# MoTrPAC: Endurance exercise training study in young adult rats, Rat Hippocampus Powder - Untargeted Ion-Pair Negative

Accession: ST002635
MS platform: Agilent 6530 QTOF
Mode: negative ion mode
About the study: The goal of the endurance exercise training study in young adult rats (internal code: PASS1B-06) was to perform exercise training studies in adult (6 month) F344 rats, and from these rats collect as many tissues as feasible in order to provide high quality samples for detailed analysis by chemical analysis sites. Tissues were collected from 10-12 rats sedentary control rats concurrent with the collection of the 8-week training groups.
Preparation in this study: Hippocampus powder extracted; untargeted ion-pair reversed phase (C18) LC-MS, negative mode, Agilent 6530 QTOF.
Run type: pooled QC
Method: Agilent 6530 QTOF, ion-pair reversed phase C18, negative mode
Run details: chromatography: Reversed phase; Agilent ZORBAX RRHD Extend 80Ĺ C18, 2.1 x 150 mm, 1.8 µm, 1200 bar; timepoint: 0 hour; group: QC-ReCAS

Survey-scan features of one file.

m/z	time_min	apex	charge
508.317	15.50	9.1e2	-
491.323	15.50	8.4e2	-
605.318	15.50	8.1e2	-
984.147	15.50	7.9e2	-
413.325	15.50	6.8e2	-
691.217	15.52	2.1e3	-
1109.185	15.52	1.9e3	1
572.332	15.52	1.4e3	-
790.590	15.52	8.5e2	-
526.459	15.52	8.1e2	-
483.302	15.52	8.1e2	-
606.238	15.54	2.6e3	-
776.194	15.54	1.4e3	-
861.170	15.54	1.1e3	-
725.391	15.54	1.0e3	-
738.429	15.54	1.0e3	-
727.636	15.54	8.8e2	-
869.562	15.54	7.4e2	-
521.262	15.55	2.6e3	-
661.441	15.55	2.2e3	-
711.460	15.55	1.8e3	1
664.415	15.55	1.5e3	-
743.448	15.55	1.4e3	-
316.921	15.55	1.3e3	-
955.676	15.55	1.3e3	1
1116.103	15.55	1.1e3	-
1031.128	15.55	1.0e3	-
946.149	15.55	1.0e3	-
813.191	15.55	1.0e3	-
983.137	15.55	7.5e2	-
651.079	15.55	7.1e2	-
655.365	15.55	6.7e2	-
552.217	15.57	2.5e3	-
541.326	15.57	2.5e3	-
555.192	15.57	1.6e3	-
796.435	15.57	1.6e3	-
549.242	15.57	1.6e3	-
538.351	15.57	1.5e3	-
716.236	15.57	1.5e3	-
643.237	15.57	1.5e3	-
558.166	15.57	1.4e3	-
606.377	15.57	1.3e3	-
801.213	15.57	1.1e3	-
883.543	15.57	1.0e3	1
799.411	15.57	8.6e2	-
886.193	15.57	8.3e2	-
637.194	15.57	7.8e2	-
631.258	15.59	2.2e3	-
609.351	15.59	2.0e3	1
971.170	15.59	1.8e3	1
485.144	15.59	1.7e3	-
466.294	15.59	1.2e3	-
723.374	15.59	1.0e3	-
546.283	15.59	9.4e2	-
580.117	15.59	9.2e2	-
899.232	15.59	7.1e2	-
1056.148	15.59	7.1e2	-
812.590	15.60	1.2e3	-
520.309	15.60	8.8e2	-
728.641	15.60	6.7e2	-
1141.130	15.60	6.7e2	-
547.278	15.62	2.2e3	-
533.458	15.62	2.0e3	-
772.438	15.62	1.9e3	1
607.245	15.62	1.5e3	-
882.613	15.62	1.4e3	-
931.676	15.62	1.3e3	1
692.223	15.62	1.1e3	-
327.192	15.62	6.8e2	-
826.270	15.64	2.4e3	-
616.169	15.64	2.3e3	-
543.440	15.64	2.2e3	-
610.220	15.64	2.0e3	-
947.865	15.64	1.6e3	1
650.366	15.64	1.4e3	-
856.568	15.64	1.4e3	-
1166.178	15.64	1.4e3	-
1081.199	15.64	1.4e3	1
533.396	15.64	1.3e3	-
826.595	15.64	1.2e3	1
989.681	15.64	1.2e3	-
769.464	15.64	1.1e3	-
941.542	15.64	1.0e3	-
578.515	15.64	1.0e3	-
680.297	15.64	9.8e2	-
758.571	15.64	9.4e2	-
897.548	15.64	9.0e2	-
704.119	15.64	8.6e2	-
530.423	15.64	8.4e2	-
885.555	15.64	8.4e2	-
241.217	15.65	2.1e3	-
996.225	15.65	1.8e3	-
827.467	15.65	1.6e3	-
1047.682	15.65	1.6e3	1
859.544	15.65	1.4e3	-
701.147	15.65	1.3e3	-
873.559	15.65	1.2e3	1
802.211	15.65	1.2e3	-
1053.636	15.65	1.1e3	-
521.457	15.65	1.1e3	-
915.416	15.65	1.1e3	-
653.343	15.65	9.0e2	-
641.462	15.65	8.1e2	-
680.384	15.65	7.0e2	-
1050.658	15.67	2.1e3	1
911.247	15.67	1.6e3	-
1185.898	15.67	1.5e3	1
870.582	15.67	1.4e3	-
918.393	15.67	1.3e3	1
632.259	15.67	1.2e3	-
1025.842	15.67	1.2e3	1
750.640	15.67	1.1e3	1
619.542	15.67	1.1e3	-
836.390	15.67	1.1e3	-
402.297	15.67	9.6e2	-
427.192	15.67	9.3e2	-
695.198	15.67	9.3e2	-
750.068	15.67	8.3e2	-
608.250	15.67	7.4e2	-
886.574	15.67	6.7e2	-
717.235	15.67	6.7e2	-
534.166	15.69	2.0e3	1
494.331	15.69	1.7e3	-
698.172	15.69	1.2e3	-
463.303	15.69	1.0e3	-
678.396	15.69	1.0e3	-
1040.036	15.69	9.6e2	-
786.120	15.69	9.1e2	-
776.573	15.69	8.8e2	-
887.186	15.69	8.5e2	-
871.099	15.69	7.9e2	-
544.444	15.69	7.9e2	-
611.221	15.69	7.7e2	-
1003.998	15.69	7.6e2	-
656.314	15.70	1.5e3	-
1122.996	15.70	1.4e3	-
741.292	15.70	1.0e3	-
448.219	15.70	7.7e2	-
921.367	15.70	7.4e2	-
573.338	15.70	7.1e2	-
799.456	15.72	9.7e2	-
656.473	15.72	8.5e2	-
1088.976	15.72	7.4e2	-
648.350	15.72	6.5e2	-
682.489	15.74	2.5e3	-
496.229	15.74	2.2e3	1
499.206	15.74	1.7e3	-
706.314	15.74	1.7e3	-
493.254	15.74	1.2e3	-
604.532	15.74	9.4e2	-
876.266	15.74	9.3e2	-
983.710	15.74	9.2e2	-
511.161	15.74	7.6e2	-
949.866	15.74	7.1e2	-
628.411	15.74	6.5e2	-
760.588	15.75	1.4e3	-
798.271	15.75	1.2e3	-
565.286	15.75	8.4e2	-
825.592	15.75	7.7e2	-
791.292	15.75	7.2e2	-
838.593	15.75	7.2e2	-
581.207	15.75	6.7e2	-
464.286	15.75	6.6e2	-
852.612	15.77	2.3e3	1
887.577	15.77	1.5e3	1
619.471	15.77	1.3e3	-
884.599	15.77	1.0e3	-
1165.926	15.77	7.8e2	-
401.899	15.79	2.5e3	-
540.368	15.79	2.0e3	1
790.590	15.79	1.7e3	-
434.215	15.79	1.4e3	-
752.330	15.79	1.1e3	-
651.457	15.79	9.9e2	-
654.436	15.79	9.7e2	-
883.250	15.79	9.0e2	-
837.314	15.79	8.9e2	-
729.592	15.79	8.0e2	-
349.237	15.80	2.2e3	-
352.210	15.80	1.7e3	-
431.239	15.80	8.4e2	-
481.125	15.80	7.8e2	-
1136.490	15.80	7.8e2	-
713.297	15.80	7.8e2	-
1138.186	15.80	7.8e2	-
1083.720	15.80	7.4e2	-
750.075	15.80	7.0e2	-
672.335	15.80	6.8e2	-
469.030	15.80	6.6e2	-
1124.207	15.82	8.4e2	-
910.995	15.82	8.0e2	-
472.004	15.82	6.8e2	-
906.010	15.82	6.7e2	-
596.346	15.82	6.7e2	-
610.371	15.84	1.2e3	-
791.587	15.84	9.0e2	-
491.321	15.84	8.9e2	-
821.033	15.84	8.8e2	-
665.092	15.84	7.8e2	-
556.980	15.84	7.2e2	-
651.079	15.84	7.2e2	-
569.359	15.85	2.6e3	1
486.877	15.85	2.2e3	-
868.066	15.85	1.3e3	-
611.371	15.85	1.1e3	-
410.161	15.85	8.4e2	-
1080.948	15.85	7.6e2	-
1168.701	15.85	6.6e2	-
1038.018	15.87	1.5e3	-
824.289	15.87	1.0e3	-
877.499	15.87	9.2e2	-
557.455	15.87	8.6e2	-
869.569	15.87	7.5e2	-
826.019	15.87	6.5e2	-
607.472	15.89	2.0e3	-
953.042	15.89	1.3e3	-
800.391	15.89	1.3e3	-
657.483	15.89	1.0e3	-
712.439	15.89	9.8e2	-
584.341	15.89	9.4e2	-
821.566	15.89	9.0e2	-
637.063	15.89	7.3e2	-
990.989	15.89	6.8e2	-
566.383	15.90	1.7e3	1
469.254	15.90	1.3e3	-
589.388	15.90	1.2e3	-
390.308	15.90	1.1e3	-
396.145	15.90	9.6e2	-
849.533	15.90	8.8e2	-
736.057	15.90	8.7e2	-
654.334	15.90	7.8e2	-
905.517	15.90	6.9e2	-
718.422	15.90	6.8e2	-
909.269	15.90	6.6e2	-
907.536	15.90	6.5e2	-
475.205	15.92	8.6e2	-
949.530	15.92	8.6e2	-
574.334	15.92	8.4e2	-
995.970	15.92	8.0e2	-
828.501	15.92	7.3e2	-
1160.131	15.94	2.1e3	-
805.628	15.94	7.4e2	-
807.623	15.94	7.4e2	-
496.306	15.94	7.0e2	-
554.231	15.94	6.9e2	-
468.283	15.94	6.9e2	-
562.361	15.95	2.1e3	1
667.624	15.95	1.8e3	-
644.318	15.95	1.2e3	-
209.950	15.95	7.7e2	-
499.362	15.95	7.5e2	-
1173.628	15.97	2.3e3	1
790.590	15.97	1.8e3	-
831.360	15.97	1.4e3	-
1051.514	15.97	1.0e3	1
835.540	15.97	8.9e2	1
934.532	15.97	7.2e2	-
1136.493	15.97	6.6e2	-
355.264	15.99	2.4e3	-
746.384	15.99	2.3e3	1
834.336	15.99	1.7e3	1
509.346	15.99	1.1e3	-
825.601	15.99	8.4e2	-
143.991	16.00	2.3e3	-
878.630	16.00	1.1e3	1
509.341	16.00	1.0e3	-
1187.745	16.00	8.6e2	1
633.487	16.02	1.5e3	-
758.533	16.02	1.3e3	-
414.357	16.02	1.1e3	-
509.392	16.02	1.0e3	-
1001.841	16.02	9.1e2	-
568.315	16.02	7.8e2	-
919.312	16.02	7.6e2	-
923.866	16.04	1.9e3	1
1190.718	16.04	1.8e3	1
1115.529	16.04	1.3e3	1
665.470	16.04	1.2e3	1
750.562	16.04	1.1e3	-
838.314	16.04	1.1e3	-
1089.899	16.04	1.0e3	-
1002.844	16.04	9.2e2	-
779.471	16.04	9.1e2	-
293.248	16.04	8.4e2	-
1092.242	16.04	8.3e2	-
1112.558	16.04	8.1e2	-
671.197	16.04	7.7e2	-
506.421	16.04	7.1e2	-
426.188	16.04	6.9e2	-
1027.579	16.05	2.1e3	-
782.440	16.05	1.8e3	-
583.245	16.05	1.7e3	1
666.388	16.05	1.6e3	-
1141.797	16.05	1.5e3	1
1033.533	16.05	1.5e3	1
595.542	16.05	1.2e3	-
790.686	16.05	1.1e3	-
687.543	16.05	1.1e3	-
789.681	16.05	9.5e2	-
596.441	16.05	8.8e2	-
862.688	16.05	8.8e2	-
1118.507	16.05	8.2e2	1
631.389	16.05	6.7e2	-
1030.556	16.07	2.4e3	1
785.413	16.07	1.9e3	1
589.195	16.07	1.7e3	1
593.466	16.07	1.7e3	1
927.267	16.07	1.7e3	-
703.410	16.07	1.6e3	1
922.288	16.07	1.6e3	1
896.659	16.07	1.5e3	1
975.683	16.07	1.5e3	-
510.165	16.07	1.4e3	-
579.350	16.07	1.3e3	-
630.391	16.07	9.3e2	-
788.388	16.07	8.3e2	-
595.144	16.07	7.4e2	-
979.661	16.07	7.3e2	-
665.249	16.07	6.6e2	-
837.309	16.09	2.4e3	-
544.281	16.09	1.7e3	-
608.391	16.09	1.4e3	-
611.369	16.09	1.4e3	-
339.242	16.09	1.3e3	-
1097.219	16.09	1.3e3	-
674.171	16.09	1.1e3	-
668.223	16.09	9.1e2	-
849.542	16.09	7.5e2	-
677.148	16.09	7.0e2	-
586.220	16.10	2.2e3	-
592.168	16.10	1.9e3	-
612.374	16.10	1.1e3	-
848.551	16.10	8.7e2	-
1007.265	16.10	6.9e2	-
397.244	16.10	6.8e2	-
609.486	16.12	2.2e3	-
790.577	16.12	1.4e3	-
1082.832	16.12	9.3e2	-
1056.567	16.14	1.6e3	1
723.476	16.14	1.5e3	-
854.626	16.15	2.6e3	1
971.592	16.15	2.5e3	1
974.569	16.15	2.3e3	1
945.711	16.15	1.9e3	-
802.484	16.15	1.0e3	-
1193.826	16.15	9.1e2	1
1059.683	16.15	8.4e2	-
554.300	16.15	8.4e2	-
683.422	16.15	8.4e2	-
1059.544	16.15	7.8e2	-
413.268	16.17	2.3e3	1
646.431	16.17	1.8e3	-
754.671	16.17	1.7e3	1
720.479	16.17	1.6e3	1
1190.853	16.17	1.4e3	1
968.616	16.17	1.4e3	1
919.450	16.17	1.3e3	1
694.237	16.17	1.1e3	-
1053.597	16.17	1.0e3	-
900.587	16.17	8.7e2	-
830.629	16.17	7.8e2	-
776.582	16.17	7.6e2	1
1173.959	16.17	6.5e2	-
867.731	16.18	2.3e3	1
1056.704	16.18	2.3e3	1
1053.728	16.18	2.2e3	1
950.883	16.18	2.1e3	-
618.185	16.18	1.9e3	1
645.491	16.18	1.9e3	-
831.494	16.18	1.7e3	1
645.450	16.18	1.5e3	-
840.417	16.18	1.4e3	-
922.422	16.18	1.4e3	1
613.527	16.18	1.3e3	-
949.536	16.18	1.2e3	-
381.173	16.18	1.2e3	-
682.420	16.18	1.1e3	-
1021.746	16.18	1.0e3	1
532.437	16.18	9.2e2	-
916.471	16.18	8.9e2	1
950.733	16.18	8.6e2	-
788.140	16.18	8.2e2	-
733.456	16.18	7.2e2	-
841.713	16.18	6.8e2	-
883.709	16.18	6.5e2	-
429.209	16.20	2.0e3	1
646.497	16.20	1.8e3	1
1193.961	16.20	1.5e3	1
621.159	16.20	1.2e3	-
1141.683	16.20	1.0e3	-
1138.703	16.20	8.7e2	1
706.135	16.20	7.5e2	-
661.472	16.20	7.1e2	-
612.235	16.22	2.2e3	-
609.261	16.22	1.6e3	-
1027.858	16.22	1.4e3	1
700.188	16.22	1.2e3	-
703.162	16.22	1.1e3	-
730.470	16.22	8.2e2	-
727.496	16.22	7.8e2	-
